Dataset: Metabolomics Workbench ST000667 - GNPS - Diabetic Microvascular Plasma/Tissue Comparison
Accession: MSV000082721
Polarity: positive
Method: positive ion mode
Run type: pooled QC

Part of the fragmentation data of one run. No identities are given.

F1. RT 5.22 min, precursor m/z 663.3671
59.0631 / 131
135.0626 / 143
197.0775 / 55
326.9635 / 66
327.9662 / 52
389.9794 / 85
400.9833 / 252
401.9836 / 299
403.0326 / 74
404.0330 / 98
405.0071 / 59
419.9991 / 65
422.0432 / 65
463.9928 / 57
465.0525 / 96
466.0511 / 256
477.0501 / 198
478.0500 / 545
481.0824 / 135
482.0838 / 231
489.0512 / 66
490.0536 / 239
540.0717 / 284
552.0694 / 108
555.0980 / 61
556.0965 / 427
568.1030 / 130
663.3655 / 1000

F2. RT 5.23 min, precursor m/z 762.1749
147.0647 / 53
221.0884 / 68
223.0625 / 78
267.0005 / 61
281.0521 / 99
326.9660 / 61
341.0163 / 92
355.0689 / 614
357.0448 / 50
371.0980 / 267
400.9847 / 242
402.9811 / 58
415.0367 / 206
429.0833 / 193
431.0715 / 72
474.9986 / 71
489.0547 / 349
505.0799 / 107
549.0166 / 62
563.0711 / 94
579.1016 / 396
637.1099 / 47
703.5667 / 92
711.0970 / 42
711.1192 / 125
727.1396 / 965
745.1462 / 84
762.1772 / 1000

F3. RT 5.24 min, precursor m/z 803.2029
59.0639 / 132
59.0757 / 17
184.0746 / 262
355.0693 / 86
608.4533 / 28
619.4739 / 14
723.5359 / 31
784.5934 / 111
786.1597 / 64
800.5856 / 80
803.2039 / 1000

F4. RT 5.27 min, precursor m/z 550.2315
133.0651 / 52
147.0806 / 394
149.0509 / 74
161.0962 / 820
163.1094 / 135
178.1271 / 54
281.0502 / 330
283.0677 / 194
285.0223 / 34
297.0806 / 119
355.0681 / 366
369.1206 / 183
369.1387 / 87
371.0886 / 116
387.1342 / 79
427.0707 / 42
443.1592 / 381
533.1564 / 46
533.1959 / 197
533.2166 / 70
550.2260 / 1000

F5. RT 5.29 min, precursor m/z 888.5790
59.0621 / 76
184.0726 / 86
385.2681 / 51
389.3021 / 67
611.4943 / 135
829.5530 / 44
830.5523 / 905
871.4491 / 43
871.5598 / 75
888.5742 / 1000

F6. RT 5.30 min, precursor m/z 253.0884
59.0632 / 381
116.9684 / 723
134.9783 / 56
195.0356 / 1000
253.0874 / 126

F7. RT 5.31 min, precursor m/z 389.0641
116.9684 / 301
134.9780 / 52
195.0357 / 1000
371.0528 / 191
389.0649 / 82

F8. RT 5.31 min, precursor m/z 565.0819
195.0351 / 266
329.0034 / 171
371.0527 / 1000

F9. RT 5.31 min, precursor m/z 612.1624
207.0320 / 94
223.0634 / 285
225.0425 / 57
266.9991 / 58
281.0511 / 1000
297.0824 / 606
299.0614 / 322
355.0699 / 821
371.1003 / 53
373.0786 / 79
595.1346 / 222
612.1602 / 402

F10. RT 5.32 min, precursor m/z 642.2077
195.0349 / 153
196.0394 / 69
207.0304 / 63
221.0837 / 90
223.0648 / 181
237.0804 / 230
266.9921 / 93
267.0071 / 83
281.0516 / 159
297.0803 / 76
299.0588 / 48
341.0197 / 151
355.0696 / 1000
359.0329 / 104
371.0411 / 42
371.0988 / 585
372.0578 / 187
389.0595 / 76
390.0680 / 103
415.0355 / 90
429.0826 / 142
445.1163 / 234
566.0842 / 144
593.1576 / 306
642.2059 / 854

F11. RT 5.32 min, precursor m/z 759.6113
184.0730 / 229
701.5545 / 1000
759.6041 / 128

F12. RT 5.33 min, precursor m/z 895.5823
184.0721 / 233
701.5575 / 1000
882.5836 / 46
895.5831 / 195

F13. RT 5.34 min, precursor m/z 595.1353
207.0352 / 91
209.0081 / 42
223.0636 / 216
225.0415 / 66
266.9958 / 83
281.0521 / 1000
285.0065 / 52
297.0836 / 507
299.0596 / 298
355.0729 / 797
371.1045 / 123
373.0797 / 44
595.1334 / 365

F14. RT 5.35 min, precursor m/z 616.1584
207.0315 / 57
209.0287 / 77
223.0628 / 135
224.0636 / 99
225.0609 / 216
268.9977 / 60
281.0510 / 310
282.0518 / 261
283.0483 / 821
284.0489 / 271
285.0458 / 297
297.0827 / 185
298.0830 / 162
299.0801 / 645
300.0783 / 275
301.0668 / 429
302.0560 / 76
303.0589 / 85
355.0699 / 116
356.0710 / 168
357.0677 / 595
358.0692 / 261
359.0657 / 458
373.0966 / 59
375.0784 / 99
377.0732 / 53
599.1301 / 449
616.1577 / 1000

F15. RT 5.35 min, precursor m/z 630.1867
207.0293 / 42
223.0628 / 309
225.0503 / 43
267.0021 / 120
281.0536 / 339
285.0131 / 59
297.0920 / 50
299.0681 / 50
299.0852 / 60
341.0225 / 86
343.0250 / 96
355.0695 / 839
356.0599 / 76
357.0567 / 49
357.0736 / 98
371.1016 / 1000
373.1079 / 156
429.0907 / 106
630.1871 / 791

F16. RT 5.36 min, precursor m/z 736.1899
135.0631 / 84
149.0437 / 50
223.0615 / 52
355.0694 / 47
400.9821 / 338
403.0307 / 68
463.0010 / 128
474.9990 / 461
536.9634 / 62
551.0678 / 593
563.0707 / 1000
625.0425 / 101
629.1187 / 143
736.1916 / 663

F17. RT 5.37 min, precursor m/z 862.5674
184.0743 / 103
223.0631 / 74
307.1682 / 44
355.0677 / 63
415.0215 / 79
502.4806 / 50
503.1022 / 112
519.4870 / 101
521.1146 / 190
538.9700 / 129
563.0781 / 79
585.5142 / 159
585.5499 / 80
600.5025 / 68
600.9777 / 61
601.5057 / 54
602.5123 / 82
677.5527 / 43
688.0538 / 102
689.0500 / 404
775.3844 / 46
802.4823 / 78
804.5457 / 1000
809.2656 / 118
844.5913 / 176
844.6186 / 97
845.5809 / 64

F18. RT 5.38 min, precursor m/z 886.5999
184.0709 / 78
609.5200 / 249
699.5309 / 94
700.5360 / 116
701.5345 / 860
828.5475 / 1000
869.5522 / 80

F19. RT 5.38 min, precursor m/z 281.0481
73.0493 / 37
179.0014 / 19
191.0024 / 37
192.9809 / 18
203.0034 / 26
205.0188 / 40
207.0341 / 48
209.0141 / 24
210.9909 / 16
223.0255 / 16
225.0460 / 23
248.9888 / 284
265.0195 / 323
266.9983 / 104
281.0519 / 1000

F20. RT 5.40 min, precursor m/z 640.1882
177.1283 / 216
341.0189 / 61
383.1406 / 86
429.0799 / 91
475.0024 / 96
511.1985 / 100
622.3440 / 1000
623.3079 / 138
623.3416 / 674
623.3707 / 110
640.1934 / 662

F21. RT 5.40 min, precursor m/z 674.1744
147.0639 / 171
149.0445 / 134
207.0332 / 59
221.0828 / 89
223.0625 / 185
225.0407 / 89
266.9970 / 112
281.0506 / 438
297.0784 / 172
299.0578 / 183
341.0127 / 203
343.0619 / 85
355.0677 / 86
357.0464 / 99
359.0413 / 115
400.9803 / 744
417.0414 / 102
417.0859 / 191
418.9951 / 75
475.0013 / 803
477.0461 / 82
489.0551 / 868
551.0277 / 96
563.0737 / 1000
567.0977 / 285
579.1002 / 844
639.0851 / 84
674.1687 / 516

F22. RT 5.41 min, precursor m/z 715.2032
59.0621 / 996
161.0975 / 68
184.0777 / 97
281.0462 / 180
283.0520 / 181
328.9476 / 130
417.0406 / 219
430.0949 / 594
506.0995 / 403
506.1258 / 322
633.0876 / 360
680.1874 / 920
680.2111 / 1000
680.2345 / 187
698.1777 / 189
698.2113 / 95

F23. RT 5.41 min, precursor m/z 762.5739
184.0740 / 288
281.0515 / 92
341.0176 / 84
355.0686 / 259
371.0985 / 125
429.0866 / 217
445.1154 / 77
503.1064 / 140
575.4979 / 79
576.5077 / 86
577.5064 / 350
704.5171 / 1000
727.1354 / 71

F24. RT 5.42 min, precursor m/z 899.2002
59.0628 / 62
184.0743 / 35
533.4693 / 20
533.5070 / 30
599.4587 / 42
599.4922 / 209
601.5061 / 21
670.4548 / 11
704.5178 / 113
704.5485 / 11
726.4965 / 35
864.0921 / 13
864.1378 / 38
899.1943 / 1000

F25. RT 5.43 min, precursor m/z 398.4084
59.0628 / 1000
321.1872 / 150
340.3542 / 485
381.3715 / 45
398.4107 / 312

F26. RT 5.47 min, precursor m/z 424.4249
59.0633 / 1000
239.1492 / 145
364.2542 / 42
407.3392 / 69
424.4259 / 511

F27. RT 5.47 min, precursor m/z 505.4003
59.0633 / 946
195.0326 / 52
400.9710 / 49
444.9880 / 52
489.0424 / 163
505.4007 / 1000

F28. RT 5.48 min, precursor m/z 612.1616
207.0309 / 87
223.0630 / 286
225.0420 / 48
266.9994 / 75
281.0505 / 802
297.0824 / 462
299.0611 / 243
355.0695 / 947
371.0999 / 159
373.0788 / 74
595.1324 / 158
612.1605 / 1000

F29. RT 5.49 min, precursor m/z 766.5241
59.0637 / 172
184.0721 / 1000
195.0335 / 44
201.1643 / 67
281.0501 / 158
282.0522 / 132
284.0538 / 53
343.0124 / 145
357.0538 / 89
357.0627 / 59
358.0739 / 89
415.0331 / 64
477.0048 / 103
503.1071 / 263
507.1115 / 106
575.4910 / 432
575.5201 / 150
576.5031 / 169
577.5027 / 896
623.4949 / 235
625.5154 / 716
731.1441 / 212
749.4211 / 171
749.5274 / 43

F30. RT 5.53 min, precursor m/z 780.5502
184.0727 / 286
223.0634 / 114
281.0509 / 145
283.0482 / 213
299.0789 / 119
343.0152 / 253
355.0689 / 273
356.0703 / 270
357.0676 / 663
358.0672 / 277
359.0660 / 257
371.1003 / 261
372.1014 / 260
373.0984 / 662
374.0989 / 295
375.0966 / 249
431.0854 / 300
432.0858 / 163
433.0847 / 196
446.1188 / 109
447.1157 / 357
448.1175 / 179
449.1172 / 224
505.1044 / 180
506.1056 / 119
507.1026 / 203
745.1892 / 585
780.5476 / 1000

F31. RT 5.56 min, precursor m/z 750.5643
184.0731 / 234
692.5173 / 1000
750.5701 / 122

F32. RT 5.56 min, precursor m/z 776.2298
149.0449 / 49
207.0320 / 51
221.0843 / 47
223.0635 / 251
266.9987 / 163
281.0506 / 433
285.0089 / 67
297.0822 / 257
299.0612 / 152
341.0173 / 348
355.0685 / 699
359.0274 / 115
371.0997 / 1000
389.1115 / 102
415.0352 / 120
429.0867 / 681
445.1180 / 634
503.1051 / 477
519.1364 / 194
725.1607 / 44
741.1907 / 360
776.2261 / 470

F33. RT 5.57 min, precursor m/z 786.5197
601.5149 / 1000
645.4834 / 230
786.5172 / 574

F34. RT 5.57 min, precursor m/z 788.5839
184.0730 / 166
313.2733 / 71
599.5001 / 1000
601.5189 / 56
602.5161 / 98
603.5227 / 439
647.4927 / 119
730.5337 / 854
771.5167 / 102

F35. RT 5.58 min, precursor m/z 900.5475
695.4998 / 10
717.4788 / 191
841.4699 / 166
900.5437 / 1000

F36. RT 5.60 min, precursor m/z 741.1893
147.0644 / 60
149.0444 / 44
184.0686 / 76
221.0850 / 172
266.9933 / 54
281.0507 / 812
299.0580 / 311
326.9723 / 103
341.0051 / 56
341.0207 / 221
355.0693 / 316
359.0290 / 59
415.0374 / 343
429.0866 / 528
460.9531 / 45
503.1055 / 1000
519.1506 / 47
682.4707 / 68
741.1873 / 384

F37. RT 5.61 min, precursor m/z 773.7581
184.0722 / 914
185.0714 / 139
313.2837 / 271
338.2747 / 188
362.2758 / 194
588.4643 / 495
600.4889 / 1000
601.5113 / 500
715.5693 / 955
715.6033 / 136
722.1856 / 685
741.5348 / 972

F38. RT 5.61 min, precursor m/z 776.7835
207.0329 / 53
223.0634 / 171
266.9990 / 188
281.0514 / 419
285.0098 / 62
297.0823 / 141
299.0612 / 102
341.0176 / 375
355.0696 / 1000
356.0706 / 45
359.0276 / 88
371.1004 / 810
372.1011 / 44
389.1099 / 57
415.0361 / 73
429.0874 / 489
445.1190 / 461
503.1066 / 310
519.1371 / 119
741.1916 / 263

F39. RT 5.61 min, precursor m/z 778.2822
223.0643 / 272
225.0604 / 118
266.9995 / 183
281.0512 / 492
282.0520 / 210
283.0487 / 281
297.0827 / 217
299.0718 / 245
341.0179 / 370
342.0179 / 210
343.0157 / 324
355.0696 / 922
356.0703 / 587
357.0679 / 871
371.1011 / 1000
372.1023 / 611
373.0993 / 972
429.0879 / 452
430.0894 / 315
431.0872 / 678
445.1194 / 448
446.1208 / 341
447.1181 / 679
503.1069 / 221
504.1074 / 201
505.1049 / 547
521.1361 / 209
743.1914 / 695

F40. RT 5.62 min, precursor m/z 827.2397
69.0472 / 145
439.1345 / 7
439.2292 / 7
643.4493 / 35
643.4708 / 18
644.4568 / 24
752.5161 / 49
753.5342 / 38
764.5213 / 14
767.4653 / 22
768.4892 / 36
809.5820 / 15
827.2366 / 1000

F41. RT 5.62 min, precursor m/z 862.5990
184.0737 / 122
677.5375 / 46
804.5509 / 1000
862.6014 / 147

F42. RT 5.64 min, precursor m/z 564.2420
133.0651 / 54
161.0969 / 1000
281.0488 / 369
297.0834 / 306
299.0619 / 59
369.1223 / 98
387.1285 / 123
564.2481 / 702

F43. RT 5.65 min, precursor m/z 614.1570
207.0311 / 64
209.0247 / 32
223.0633 / 159
224.0633 / 55
225.0602 / 110
266.9985 / 59
281.0505 / 299
282.0515 / 134
283.0481 / 284
297.0821 / 176
298.0826 / 83
299.0739 / 260
300.0594 / 45
301.0588 / 99
341.0178 / 87
355.0685 / 359
356.0690 / 142
357.0673 / 480
371.0979 / 74
372.1002 / 38
373.0963 / 135
375.0823 / 34
402.9817 / 32
429.0902 / 161
491.0564 / 41
507.0867 / 54
597.1338 / 283
614.1592 / 1000

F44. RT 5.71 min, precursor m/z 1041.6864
264.2680 / 44
502.4980 / 50
520.5054 / 460
538.5176 / 116
682.5527 / 49
844.6118 / 126
862.6211 / 66
1006.6620 / 614
1024.6689 / 1000
1041.7015 / 74

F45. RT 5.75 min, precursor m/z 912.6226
184.0739 / 190
635.5374 / 232
718.5332 / 653
725.5402 / 48
726.5400 / 42
727.5556 / 726
854.5645 / 1000
895.5623 / 70

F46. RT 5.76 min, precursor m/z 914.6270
184.0714 / 82
586.2369 / 56
636.5328 / 63
637.5345 / 103
718.5388 / 45
720.5323 / 211
720.5595 / 122
729.5714 / 122
801.5580 / 74
854.5140 / 101
854.5387 / 49
855.5704 / 54
856.5756 / 1000
897.4780 / 53
897.5601 / 50
914.6232 / 80

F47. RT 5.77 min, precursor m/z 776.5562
184.0735 / 287
223.0619 / 136
266.9995 / 90
281.0500 / 317
297.0801 / 134
299.0636 / 81
341.0169 / 286
355.0693 / 1000
359.0237 / 51
371.0998 / 759
389.1093 / 40
415.0346 / 69
429.0864 / 390
445.1194 / 518
503.1082 / 286
519.1388 / 256
591.5211 / 93
718.5350 / 430
741.1926 / 275
776.5540 / 956

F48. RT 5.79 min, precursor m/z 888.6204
184.0733 / 98
611.5357 / 500
830.5637 / 1000
871.5618 / 167
888.6089 / 228

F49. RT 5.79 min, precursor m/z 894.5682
611.5305 / 55
695.5038 / 700
834.4809 / 43
836.5237 / 741
894.5610 / 1000

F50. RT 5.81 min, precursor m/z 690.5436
184.0725 / 290
225.0602 / 23
267.0025 / 20
268.0112 / 18
268.9903 / 33
281.0494 / 16
283.0456 / 27
287.0137 / 21
297.0823 / 18
299.0770 / 20
342.0152 / 22
343.0146 / 29
345.0208 / 19
355.0653 / 57
356.0681 / 61
357.0669 / 182
358.0649 / 86
359.0618 / 90
371.1025 / 36
372.1031 / 45
373.0961 / 123
374.0962 / 80
375.0986 / 89
431.0895 / 67
433.0865 / 26
549.4816 / 43
575.4940 / 27
690.5388 / 1000

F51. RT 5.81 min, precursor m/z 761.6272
184.0730 / 295
703.5706 / 1000
761.6205 / 127
